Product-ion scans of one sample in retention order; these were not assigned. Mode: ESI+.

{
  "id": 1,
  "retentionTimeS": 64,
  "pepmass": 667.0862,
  "mass_to_charge": [152.053,203.021,289.081,310.989,353.209,415.975,455.988,540.003,601.996,622.029,623.021,623.053],
  "abundance": [5.3,6.8,6.7,5.4,7.8,6.6,7.5,16.3,5.3,100.0,9.5,12.0]
}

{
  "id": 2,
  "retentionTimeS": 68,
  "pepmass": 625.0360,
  "mass_to_charge": [331.952,393.969,413.973,415.973,455.987,475.992,477.989,540.005,541.010,558.012,622.028,623.031],
  "abundance": [2.1,3.2,2.4,2.3,3.1,3.6,5.3,14.5,2.9,3.9,100.0,24.7]
}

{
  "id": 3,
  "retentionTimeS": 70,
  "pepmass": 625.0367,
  "mass_to_charge": [393.970,413.977,455.987,475.995,477.993,540.008,541.005,558.015,622.031,623.035],
  "abundance": [3.7,2.2,2.6,3.1,5.1,12.5,2.8,4.9,100.0,29.2]
}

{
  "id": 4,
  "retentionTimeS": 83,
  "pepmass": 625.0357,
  "mass_to_charge": [393.975,413.981,415.974,455.990,475.991,477.991,540.007,541.017,558.014,622.031,623.034],
  "abundance": [3.4,2.7,3.0,3.3,3.1,5.9,15.6,3.1,5.5,100.0,27.0]
}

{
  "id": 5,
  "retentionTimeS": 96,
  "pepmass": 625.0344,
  "mass_to_charge": [331.951,393.971,413.974,415.975,455.985,475.994,477.988,540.004,541.010,558.019,622.028,623.030],
  "abundance": [2.8,3.6,2.2,2.2,2.3,2.5,5.1,14.8,2.8,4.5,100.0,25.6]
}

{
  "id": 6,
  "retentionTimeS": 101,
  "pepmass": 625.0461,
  "mass_to_charge": [393.969,413.980,415.969,455.987,475.993,477.983,540.004,541.009,558.015,622.027,623.032],
  "abundance": [2.9,2.8,2.1,2.2,2.2,6.8,13.3,3.6,4.4,100.0,29.2]
}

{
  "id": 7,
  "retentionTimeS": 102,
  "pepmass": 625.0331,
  "mass_to_charge": [351.962,393.970,413.979,415.973,455.985,475.992,477.988,540.007,541.008,558.016,622.029,623.033],
  "abundance": [2.3,4.1,2.7,2.3,3.4,3.1,7.6,18.1,4.5,5.3,100.0,28.5]
}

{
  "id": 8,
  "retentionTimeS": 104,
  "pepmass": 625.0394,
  "mass_to_charge": [393.970,413.976,415.970,455.988,475.996,477.991,540.006,541.012,558.016,622.030,623.032],
  "abundance": [3.8,2.4,2.2,3.1,3.3,6.7,15.8,3.4,4.7,100.0,28.2]
}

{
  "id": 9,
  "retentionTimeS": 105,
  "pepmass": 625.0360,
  "mass_to_charge": [331.950,393.972,413.974,415.972,455.986,475.996,477.987,540.006,541.012,558.016,622.028,623.032],
  "abundance": [2.2,4.0,3.6,2.8,2.6,4.5,5.5,16.2,2.3,3.6,100.0,29.1]
}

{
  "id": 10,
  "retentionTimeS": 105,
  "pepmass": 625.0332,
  "mass_to_charge": [393.969,413.980,415.975,455.989,475.993,477.991,540.006,541.011,558.016,622.029,623.033],
  "abundance": [3.9,2.3,3.2,3.7,3.8,7.7,16.0,3.1,5.9,100.0,26.9]
}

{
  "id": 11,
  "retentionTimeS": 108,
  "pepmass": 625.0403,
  "mass_to_charge": [331.953,393.966,413.979,415.972,455.987,475.993,477.987,540.004,541.009,558.013,622.029,623.030],
  "abundance": [2.0,3.6,3.0,3.2,3.6,4.5,8.4,17.2,2.7,5.9,100.0,23.9]
}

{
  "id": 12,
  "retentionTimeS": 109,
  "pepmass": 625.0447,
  "mass_to_charge": [331.953,393.973,413.976,415.974,455.990,475.993,477.988,540.006,541.008,558.016,622.030,623.033],
  "abundance": [2.8,5.7,3.5,2.6,3.2,4.2,7.1,17.2,3.3,4.6,100.0,27.1]
}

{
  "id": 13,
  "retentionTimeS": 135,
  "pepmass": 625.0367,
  "mass_to_charge": [393.973,415.971,455.986,475.989,477.992,540.005,541.003,558.015,622.028,623.031],
  "abundance": [5.3,2.4,3.6,3.2,6.0,15.4,3.5,5.7,100.0,23.9]
}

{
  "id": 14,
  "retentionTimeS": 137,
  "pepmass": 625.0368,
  "mass_to_charge": [393.972,413.977,415.971,455.987,475.994,477.988,540.007,541.013,558.013,621.937,622.028,623.031],
  "abundance": [4.3,2.6,3.0,3.1,2.8,6.2,13.7,2.4,3.8,2.3,100.0,27.6]
}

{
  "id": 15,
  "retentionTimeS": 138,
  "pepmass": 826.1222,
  "mass_to_charge": [188.045,188.071,189.071,205.096,206.099,328.101,445.701,521.860,621.934,622.027,623.038,624.095],
  "abundance": [3.8,52.3,7.2,17.4,3.0,3.4,2.7,3.1,4.0,100.0,14.8,2.8]
}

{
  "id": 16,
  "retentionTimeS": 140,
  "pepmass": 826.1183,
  "mass_to_charge": [188.071,189.074,205.097,622.033,623.034,624.041],
  "abundance": [71.2,6.3,24.3,100.0,17.1,3.4]
}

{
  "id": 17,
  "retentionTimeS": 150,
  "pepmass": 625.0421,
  "mass_to_charge": [393.970,413.983,415.970,455.995,475.997,477.990,540.006,541.009,558.018,622.029,623.031],
  "abundance": [4.0,2.1,3.4,2.8,3.2,6.5,13.4,3.2,4.7,100.0,29.7]
}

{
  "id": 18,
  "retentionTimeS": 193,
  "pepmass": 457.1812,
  "mass_to_charge": [86.093,135.041,138.072,171.118,184.077,184.130,264.049,288.171,421.212,457.183],
  "abundance": [3.5,4.1,3.7,4.4,6.0,3.7,3.8,4.0,9.9,100.0]
}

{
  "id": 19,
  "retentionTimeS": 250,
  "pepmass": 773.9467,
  "mass_to_charge": [126.022,337.252,462.266,463.272,480.277,481.281,482.279,498.288,499.292,516.299,517.301],
  "abundance": [3.0,2.4,19.1,5.7,100.0,31.2,7.7,20.8,7.0,9.5,2.9]
}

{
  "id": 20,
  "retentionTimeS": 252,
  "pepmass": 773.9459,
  "mass_to_charge": [126.022,337.252,355.262,462.267,463.269,464.267,480.277,481.280,482.279,498.288,499.292,516.298,517.302],
  "abundance": [5.0,2.5,2.3,20.8,5.8,2.0,100.0,30.0,8.2,21.5,7.1,7.0,2.2]
}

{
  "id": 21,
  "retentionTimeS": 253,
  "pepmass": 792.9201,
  "mass_to_charge": [126.021,145.110,193.121,243.146,279.803,300.129,301.129,337.247,355.262,462.215,462.272,463.269,480.276,481.196,481.286,482.280,483.302,498.283,499.283,499.318,500.289,516.297,536.223,538.280],
  "abundance": [7.8,2.8,3.2,2.9,3.7,4.8,3.7,4.9,8.2,5.5,35.5,17.6,100.0,4.1,30.4,16.1,3.3,13.8,5.7,4.1,3.1,5.0,2.7,3.6]
}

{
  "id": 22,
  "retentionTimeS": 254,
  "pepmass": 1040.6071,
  "mass_to_charge": [355.270,397.202,462.266,463.267,480.277,481.282,482.275,483.302,484.267,485.271,498.288,499.284,500.244,514.281,516.303,517.248,517.301,518.305,519.312,533.323,534.321,538.191,538.278,539.298,792.954,1014.572,1031.476,1031.592,1032.500,1032.590,1033.592,1034.597,1035.589,1036.575,1036.635,1037.583],
  "abundance": [4.1,3.4,14.8,3.9,100.0,29.5,13.8,4.1,6.1,3.5,41.5,10.7,2.8,3.3,37.5,2.9,12.5,3.3,2.9,10.9,6.2,2.9,28.1,2.9,4.9,2.8,5.3,96.7,5.0,47.5,24.1,10.0,3.7,2.7,3.2,2.9]
}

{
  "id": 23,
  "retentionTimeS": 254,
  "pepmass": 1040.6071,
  "mass_to_charge": [462.279,463.261,464.256,480.200,480.274,481.227,481.276,482.278,483.280,498.288,499.296,510.234,512.235,516.297,517.306,518.305,519.315,523.179,533.322,538.208,538.285,539.214,539.282,540.293,1031.374,1031.595,1032.358,1032.479,1032.594,1033.402,1033.602,1034.584,1035.541,1035.596,1036.604],
  "abundance": [5.1,7.9,3.5,4.6,100.0,3.5,43.4,6.8,7.7,53.8,10.2,3.0,3.6,54.7,16.4,11.3,4.6,3.2,11.5,3.2,27.7,3.0,11.3,4.4,4.7,91.5,3.3,3.8,48.8,3.4,29.1,9.7,3.9,4.5,4.5]
}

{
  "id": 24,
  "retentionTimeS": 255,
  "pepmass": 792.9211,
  "mass_to_charge": [126.023,163.145,175.151,208.066,338.262,355.254,462.229,462.267,463.273,464.296,480.280,481.277,482.285,483.298,498.286,499.296,500.283,518.223,533.337,536.247,538.277,785.914],
  "abundance": [14.2,3.2,3.4,5.9,6.0,3.8,7.1,37.9,13.7,4.0,100.0,32.0,9.7,3.6,17.4,2.9,3.4,3.7,4.1,3.3,3.3,4.4]
}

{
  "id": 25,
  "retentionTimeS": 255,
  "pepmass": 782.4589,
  "mass_to_charge": [126.022,337.254,355.264,462.269,463.272,480.281,481.230,481.283,482.279,483.277,498.290,499.292,500.287,516.304,517.297,533.330,534.344,538.218,538.288,539.290],
  "abundance": [7.7,3.7,3.7,23.7,4.8,100.0,2.7,24.2,4.0,4.1,29.8,8.0,2.2,18.9,5.6,9.9,2.9,2.5,22.3,4.7]
}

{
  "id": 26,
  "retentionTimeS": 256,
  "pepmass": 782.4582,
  "mass_to_charge": [126.022,337.246,462.264,463.277,464.265,478.257,480.182,480.276,481.279,482.279,498.227,498.287,499.290,500.291,516.229,516.299,517.299,518.304,520.278,533.332,534.313,538.279,539.277,540.279],
  "abundance": [2.2,2.3,22.4,3.9,3.7,4.0,2.4,100.0,30.4,8.5,2.1,27.3,10.4,3.3,2.3,26.5,9.8,2.5,2.2,11.2,2.1,22.7,5.3,2.2]
}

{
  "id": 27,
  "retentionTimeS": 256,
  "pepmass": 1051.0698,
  "mass_to_charge": [261.193,337.258,355.244,355.270,462.273,480.276,481.282,498.287,499.301,500.214,500.278,516.299,517.221,517.298,532.295,533.334,538.205,538.288,539.298,554.261,793.449,1031.470,1031.606,1032.600,1033.566,1047.549],
  "abundance": [3.8,5.6,4.3,5.5,18.9,100.0,34.3,28.6,15.7,4.1,5.5,29.1,3.9,13.0,7.4,9.5,4.5,18.4,3.8,5.7,5.0,4.0,37.3,29.7,6.8,4.2]
}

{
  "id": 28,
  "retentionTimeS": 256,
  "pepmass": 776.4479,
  "mass_to_charge": [126.022,337.250,355.264,462.268,463.271,480.277,481.281,482.281,483.279,498.289,499.293,500.291,516.298,517.304],
  "abundance": [5.2,3.4,3.2,22.7,7.2,100.0,31.8,8.9,2.3,24.8,7.2,2.8,8.3,2.3]
}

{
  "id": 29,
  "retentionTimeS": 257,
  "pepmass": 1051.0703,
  "mass_to_charge": [227.142,462.265,464.258,478.264,480.276,481.160,481.288,482.256,483.290,484.265,496.277,498.284,499.286,514.276,516.295,523.280,532.295,533.315,534.333,535.302,538.278,539.289,804.388,1017.484,1031.599,1032.470,1032.615,1033.589,1034.587,1047.572,1051.070],
  "abundance": [3.6,18.0,5.0,4.6,100.0,6.1,23.3,5.0,5.8,3.7,6.0,23.5,10.9,6.7,36.7,3.9,19.1,11.2,4.1,5.3,19.3,9.2,3.6,4.9,32.4,4.1,33.2,23.3,4.5,3.7,10.8]
}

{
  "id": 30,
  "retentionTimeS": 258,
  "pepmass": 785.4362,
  "mass_to_charge": [126.023,355.272,462.268,463.269,464.271,478.261,480.183,480.280,481.204,481.284,482.286,483.273,498.215,498.291,499.292,500.291,501.293,514.300,516.301,517.310,533.323,534.324,535.305,535.331,538.283,539.298,540.287],
  "abundance": [4.2,4.5,15.2,7.8,3.7,3.3,4.9,100.0,2.0,28.5,10.8,3.5,2.2,29.3,9.4,4.1,2.4,3.0,12.1,6.1,10.6,2.3,2.4,2.5,23.6,7.1,3.9]
}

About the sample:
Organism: Mus musculus
Instrument: maXis
Study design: Blood samples from antibiotic-treated mice were profiled by mass spectrometry.
Run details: method: maXis qTOF; material: blood
Title: Antibiotic Mice blood 2.11.19
Repository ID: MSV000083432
